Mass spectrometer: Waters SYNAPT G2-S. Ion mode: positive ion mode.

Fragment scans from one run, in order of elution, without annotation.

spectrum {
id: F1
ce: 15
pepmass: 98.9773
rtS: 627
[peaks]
[71.6842, 1000]
}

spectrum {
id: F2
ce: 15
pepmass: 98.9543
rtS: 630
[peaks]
[63.0508, 1000]
}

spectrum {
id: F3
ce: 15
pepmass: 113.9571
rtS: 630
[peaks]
[50.3336, 600]
[55.7565, 1000]
[90.5441, 760]
}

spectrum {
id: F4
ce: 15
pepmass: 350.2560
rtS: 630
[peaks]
[59.0244, 354]
[75.0207, 375]
[87.0539, 1000]
[91.0161, 365]
[115.0533, 750]
[115.0838, 292]
[143.0796, 542]
[143.0836, 583]
[156.8823, 354]
[171.1183, 417]
[174.9493, 365]
[184.8392, 229]
[219.1530, 333]
[226.0784, 292]
[241.0782, 229]
[244.1562, 198]
[255.2898, 396]
[260.1516, 281]
[295.8366, 229]
[306.1481, 333]
[311.1509, 312]
[322.1216, 208]
}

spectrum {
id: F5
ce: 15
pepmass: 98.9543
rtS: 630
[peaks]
[80.9657, 1000]
}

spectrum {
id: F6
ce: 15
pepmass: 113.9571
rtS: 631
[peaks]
[110.6013, 1000]
}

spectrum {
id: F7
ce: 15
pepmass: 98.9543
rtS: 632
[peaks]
[76.5882, 1000]
[84.3993, 657]
[89.5108, 613]
}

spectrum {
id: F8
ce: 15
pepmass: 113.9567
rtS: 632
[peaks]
[60.3197, 443]
[70.0597, 1000]
}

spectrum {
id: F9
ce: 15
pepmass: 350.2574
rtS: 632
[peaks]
[75.0841, 133]
[87.0548, 1000]
[115.0492, 533]
[116.0891, 127]
[141.0171, 93]
[143.0846, 613]
[154.0888, 127]
[155.9555, 167]
[159.8675, 253]
[172.0829, 247]
[174.8870, 186]
[178.0722, 173]
[190.9768, 140]
[205.8747, 193]
[245.1539, 213]
[252.8732, 133]
[267.1180, 207]
[273.0335, 127]
[294.7817, 100]
[303.3498, 100]
[321.1510, 127]
}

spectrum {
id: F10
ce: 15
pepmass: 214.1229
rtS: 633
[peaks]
[60.0020, 610]
[97.0171, 439]
[97.9312, 622]
[101.9937, 695]
[110.0886, 476]
[116.9617, 1000]
[122.9439, 378]
[126.1496, 476]
[131.8457, 744]
[132.1183, 549]
[133.9679, 585]
[135.8953, 622]
[136.0406, 500]
[137.1326, 634]
[138.1715, 451]
[187.8831, 500]
[189.8971, 415]
[194.8015, 500]
[195.9291, 488]
[197.8645, 598]
[206.0865, 756]
[212.1487, 780]
}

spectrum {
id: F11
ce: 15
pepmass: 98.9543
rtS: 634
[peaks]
[57.1034, 1000]
}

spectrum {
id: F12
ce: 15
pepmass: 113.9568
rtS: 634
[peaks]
[94.3717, 1000]
}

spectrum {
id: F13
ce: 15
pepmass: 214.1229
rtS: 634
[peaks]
[101.9933, 1000]
[102.1051, 190]
[104.8982, 203]
[115.0445, 823]
[122.0228, 342]
[127.0448, 316]
[127.0503, 405]
[129.0655, 532]
[131.0431, 228]
[141.0654, 607]
[156.0887, 253]
[157.0942, 367]
[171.0471, 279]
}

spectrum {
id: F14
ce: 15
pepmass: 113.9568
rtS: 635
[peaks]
[91.5855, 360]
[102.5642, 515]
[106.5725, 1000]
}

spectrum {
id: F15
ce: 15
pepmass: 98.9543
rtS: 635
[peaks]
[51.0738, 460]
[51.1557, 590]
[52.7179, 1000]
[53.6402, 500]
[55.0130, 244]
[55.6224, 731]
[58.2985, 718]
[59.2624, 372]
[60.5508, 474]
[62.7823, 398]
[65.3875, 552]
[67.3141, 718]
[76.1412, 539]
[78.9180, 257]
[83.2170, 474]
[83.3381, 770]
[88.4479, 410]
[92.2519, 398]
[96.3717, 718]
}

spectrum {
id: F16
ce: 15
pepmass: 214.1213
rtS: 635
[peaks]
[78.9757, 413]
[85.9364, 213]
[92.0421, 349]
[99.0594, 300]
[101.9939, 825]
[102.0049, 222]
[107.0787, 288]
[127.1696, 288]
[131.0425, 538]
[133.0719, 737]
[133.9278, 1000]
[134.9355, 213]
[147.1073, 298]
[147.1119, 502]
[153.0621, 375]
[155.0667, 750]
[156.0892, 299]
[160.8618, 200]
[172.1074, 950]
[195.7707, 425]
[199.0598, 188]
}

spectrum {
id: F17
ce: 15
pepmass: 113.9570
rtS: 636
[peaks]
[108.2883, 1000]
}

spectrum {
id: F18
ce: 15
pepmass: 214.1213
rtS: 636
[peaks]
[83.0775, 317]
[91.8967, 183]
[92.0421, 213]
[101.9960, 342]
[102.0623, 305]
[117.0491, 232]
[129.0481, 451]
[130.0706, 354]
[133.9252, 240]
[145.0938, 183]
[158.0672, 732]
[167.0820, 427]
[173.0907, 256]
[173.1258, 524]
[187.1071, 1000]
}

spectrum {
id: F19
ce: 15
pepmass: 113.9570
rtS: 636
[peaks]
[78.9243, 1000]
}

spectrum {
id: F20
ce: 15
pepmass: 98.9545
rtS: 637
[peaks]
[57.9063, 875]
[66.0092, 1000]
[81.8784, 744]
[82.8958, 919]
[86.8913, 919]
}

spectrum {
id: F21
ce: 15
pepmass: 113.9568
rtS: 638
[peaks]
[85.0340, 404]
[85.5697, 1000]
[91.0468, 510]
}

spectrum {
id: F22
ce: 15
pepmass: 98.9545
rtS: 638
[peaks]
[72.6519, 1000]
}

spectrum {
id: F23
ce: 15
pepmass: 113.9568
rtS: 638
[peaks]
[50.6453, 1000]
}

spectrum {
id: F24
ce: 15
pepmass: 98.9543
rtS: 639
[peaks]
[55.7238, 1000]
[81.0301, 645]
[87.1761, 233]
}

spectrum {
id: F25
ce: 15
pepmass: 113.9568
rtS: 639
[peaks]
[69.8157, 485]
[70.6731, 1000]
[78.0218, 667]
}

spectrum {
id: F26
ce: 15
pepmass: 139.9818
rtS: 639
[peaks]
[98.9524, 1000]
}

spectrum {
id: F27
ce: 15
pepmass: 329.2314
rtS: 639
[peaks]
[98.9778, 190]
[101.0338, 63]
[114.8696, 95]
[117.0641, 58]
[139.0010, 93]
[149.0274, 76]
[162.8988, 67]
[163.0607, 61]
[167.9106, 67]
[172.0314, 73]
[172.8553, 76]
[173.0631, 71]
[178.0720, 69]
[194.9557, 108]
[232.0786, 136]
[232.8289, 197]
[248.9003, 128]
[251.8289, 61]
[265.7908, 67]
[271.1391, 125]
[324.1175, 63]
[329.2304, 1000]
}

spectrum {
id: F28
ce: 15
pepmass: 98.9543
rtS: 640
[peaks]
[75.9631, 1000]
}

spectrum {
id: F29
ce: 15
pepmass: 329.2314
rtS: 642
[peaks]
[79.0463, 237]
[98.9758, 350]
[114.8710, 351]
[126.9621, 278]
[129.8653, 278]
[158.8623, 340]
[158.9666, 247]
[172.0039, 206]
[186.8522, 266]
[186.8599, 625]
[202.0197, 402]
[217.8534, 392]
[218.0661, 371]
[226.0667, 423]
[232.8259, 237]
[235.1428, 258]
[250.8272, 361]
[254.8659, 227]
[255.1520, 371]
[292.2270, 330]
[316.2445, 619]
[329.2310, 1000]
}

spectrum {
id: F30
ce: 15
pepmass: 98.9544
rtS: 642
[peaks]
[59.0398, 497]
[59.9316, 1000]
[68.0098, 258]
[82.0034, 855]
[83.9653, 629]
[84.9778, 399]
[85.0383, 290]
[89.0479, 323]
[92.8936, 936]
[95.0635, 258]
}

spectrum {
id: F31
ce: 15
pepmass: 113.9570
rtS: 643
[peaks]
[56.7503, 1000]
[77.0307, 549]
}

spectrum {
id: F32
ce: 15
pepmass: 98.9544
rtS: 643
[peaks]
[72.5956, 1000]
[75.3221, 556]
}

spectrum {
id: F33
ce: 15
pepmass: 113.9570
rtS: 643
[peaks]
[106.5263, 1000]
}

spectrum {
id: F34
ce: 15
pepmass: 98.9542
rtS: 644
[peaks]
[50.8978, 1000]
[74.0270, 575]
[77.9887, 375]
[78.9280, 725]
[79.0095, 400]
[82.0114, 375]
[82.9958, 550]
[83.9630, 375]
[89.9860, 550]
[90.9141, 350]
}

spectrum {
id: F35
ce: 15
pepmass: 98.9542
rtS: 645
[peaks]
[59.8960, 1000]
}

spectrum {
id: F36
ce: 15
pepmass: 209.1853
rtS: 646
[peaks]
[92.0553, 333]
[119.0793, 520]
[129.0635, 586]
[135.1069, 586]
[136.0814, 293]
[139.0067, 227]
[145.0596, 560]
[152.1115, 347]
[153.1268, 1000]
[165.0592, 693]
[167.1073, 347]
[168.0195, 227]
[178.0750, 412]
[179.0285, 987]
[194.0700, 387]
}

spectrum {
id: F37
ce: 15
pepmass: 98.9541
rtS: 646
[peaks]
[77.6420, 1000]
}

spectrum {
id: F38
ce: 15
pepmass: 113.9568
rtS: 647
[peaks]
[50.1542, 227]
[87.4690, 742]
[99.9711, 1000]
}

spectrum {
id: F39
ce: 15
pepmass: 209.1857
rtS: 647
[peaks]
[69.0626, 394]
[81.9416, 247]
[91.0465, 753]
[102.9466, 519]
[119.0786, 333]
[135.1106, 210]
[145.0202, 679]
[147.0769, 1000]
[149.0497, 235]
[150.9277, 369]
[153.0645, 296]
[165.0637, 543]
[178.1246, 235]
[180.9249, 309]
[187.2017, 346]
[195.1002, 432]
[198.1349, 395]
}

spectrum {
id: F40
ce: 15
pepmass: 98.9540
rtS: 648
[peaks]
[86.1547, 1000]
}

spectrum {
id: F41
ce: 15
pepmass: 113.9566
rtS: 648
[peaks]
[77.8162, 1000]
}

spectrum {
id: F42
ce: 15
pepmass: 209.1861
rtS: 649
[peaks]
[91.0470, 165]
[93.0493, 182]
[95.0779, 322]
[100.9503, 818]
[117.9545, 165]
[124.9844, 1000]
[125.0178, 273]
[125.0863, 521]
[126.9525, 455]
[131.0283, 198]
[135.1115, 339]
[138.0020, 124]
[148.1121, 198]
[149.0939, 331]
[162.8018, 405]
[168.0881, 124]
[180.0903, 174]
[183.0750, 504]
[191.0765, 256]
[197.1212, 306]
[198.0834, 306]
}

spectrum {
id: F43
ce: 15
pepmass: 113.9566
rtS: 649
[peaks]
[51.3446, 1000]
}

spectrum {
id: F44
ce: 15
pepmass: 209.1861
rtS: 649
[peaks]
[105.0619, 627]
[118.9922, 1000]
[148.0332, 294]
[150.0831, 824]
[153.0566, 843]
[165.0664, 314]
[180.1284, 350]
[191.0775, 961]
}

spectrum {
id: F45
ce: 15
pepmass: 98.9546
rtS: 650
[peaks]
[59.9164, 477]
[61.0049, 350]
[64.0677, 250]
[67.9247, 250]
[79.9062, 650]
[89.1262, 1000]
[89.9798, 500]
[97.0661, 317]
}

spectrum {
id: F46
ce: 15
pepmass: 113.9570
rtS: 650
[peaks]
[61.0280, 1000]
[91.8050, 679]
}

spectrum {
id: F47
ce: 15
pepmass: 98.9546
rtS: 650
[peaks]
[91.9569, 1000]
}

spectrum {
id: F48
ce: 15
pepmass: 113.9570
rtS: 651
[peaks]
[106.1121, 1000]
}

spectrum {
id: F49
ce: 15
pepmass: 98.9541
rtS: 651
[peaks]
[56.0251, 667]
[57.0281, 521]
[62.0403, 958]
[62.9813, 706]
[70.9025, 938]
[72.9648, 812]
[78.9921, 1000]
[85.0577, 792]
[86.9626, 354]
[88.9206, 542]
[89.9648, 396]
}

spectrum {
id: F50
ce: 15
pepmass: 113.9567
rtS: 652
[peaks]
[71.8318, 1000]
}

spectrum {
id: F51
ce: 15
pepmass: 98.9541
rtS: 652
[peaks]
[86.6288, 604]
[93.6067, 1000]
}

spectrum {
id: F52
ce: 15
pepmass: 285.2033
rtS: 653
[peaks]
[84.9522, 97]
[103.8745, 138]
[104.0056, 113]
[113.8579, 130]
[129.0488, 142]
[146.8578, 95]
[147.1096, 138]
[158.0863, 159]
[158.0916, 93]
[160.9057, 99]
[174.8579, 128]
[184.1097, 269]
[192.8677, 195]
[206.7753, 97]
[213.0334, 134]
[217.8907, 97]
[241.8634, 101]
[255.2935, 95]
[256.0483, 91]
[274.1134, 89]
[282.7213, 101]
[285.2028, 1000]
}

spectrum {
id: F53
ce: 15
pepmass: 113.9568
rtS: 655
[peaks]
[104.7740, 1000]
}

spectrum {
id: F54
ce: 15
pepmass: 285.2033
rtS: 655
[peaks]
[70.0575, 353]
[88.0686, 324]
[142.0573, 338]
[143.0641, 324]
[156.0692, 273]
[158.0901, 372]
[167.8645, 345]
[170.0905, 525]
[176.8527, 504]
[184.0296, 526]
[185.1286, 295]
[209.0401, 331]
[215.1197, 316]
[215.8838, 605]
[224.0222, 424]
[225.0306, 302]
[226.0724, 547]
[227.1737, 266]
[241.0620, 432]
[267.0821, 331]
[279.8780, 410]
[285.2060, 1000]
}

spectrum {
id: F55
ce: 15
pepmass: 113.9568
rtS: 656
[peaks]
[84.0872, 1000]
}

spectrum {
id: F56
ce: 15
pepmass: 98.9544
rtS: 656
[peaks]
[61.0937, 255]
[66.0553, 1000]
[73.0137, 473]
[73.9735, 727]
[79.0111, 818]
[81.8876, 266]
[89.9082, 473]
[90.0794, 691]
}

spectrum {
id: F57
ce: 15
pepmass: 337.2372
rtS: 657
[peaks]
[93.0630, 55]
[153.1210, 30]
[154.0036, 38]
[160.9021, 64]
[165.1573, 31]
[191.8417, 42]
[203.2160, 44]
[212.0033, 70]
[213.8833, 47]
[223.0983, 53]
[234.1301, 34]
[235.1437, 105]
[240.1101, 34]
[259.8666, 30]
[278.1467, 23]
[291.1401, 42]
[293.9409, 42]
[295.1371, 30]
[321.2173, 58]
[321.3217, 28]
[322.1686, 42]
[337.2372, 1000]
}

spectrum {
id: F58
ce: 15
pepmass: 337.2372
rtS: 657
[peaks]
[69.0626, 33]
[74.9479, 69]
[98.9638, 89]
[120.8787, 29]
[124.9663, 57]
[127.0275, 67]
[148.1132, 47]
[153.0647, 160]
[164.8688, 59]
[171.0722, 38]
[189.0668, 55]
[195.0737, 48]
[198.1289, 121]
[225.0347, 98]
[235.1420, 65]
[259.8380, 38]
[266.9432, 27]
[278.0905, 31]
[283.8034, 32]
[295.1416, 31]
[324.1360, 37]
[337.2375, 1000]
}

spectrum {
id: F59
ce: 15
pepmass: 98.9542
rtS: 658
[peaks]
[77.4777, 517]
[81.1116, 1000]
[94.9611, 655]
}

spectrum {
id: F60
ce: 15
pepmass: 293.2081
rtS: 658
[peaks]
[72.9285, 296]
[84.9543, 389]
[95.0779, 389]
[107.0679, 195]
[119.8712, 226]
[134.0922, 1000]
[138.8701, 210]
[155.1131, 171]
[172.0800, 218]
[180.0856, 218]
[181.0498, 164]
[194.0703, 203]
[196.0661, 171]
[199.0255, 179]
[217.8609, 436]
[221.0231, 592]
[225.0209, 171]
[233.9047, 833]
[235.1632, 234]
[255.1591, 281]
[260.2010, 187]
[293.2092, 927]
}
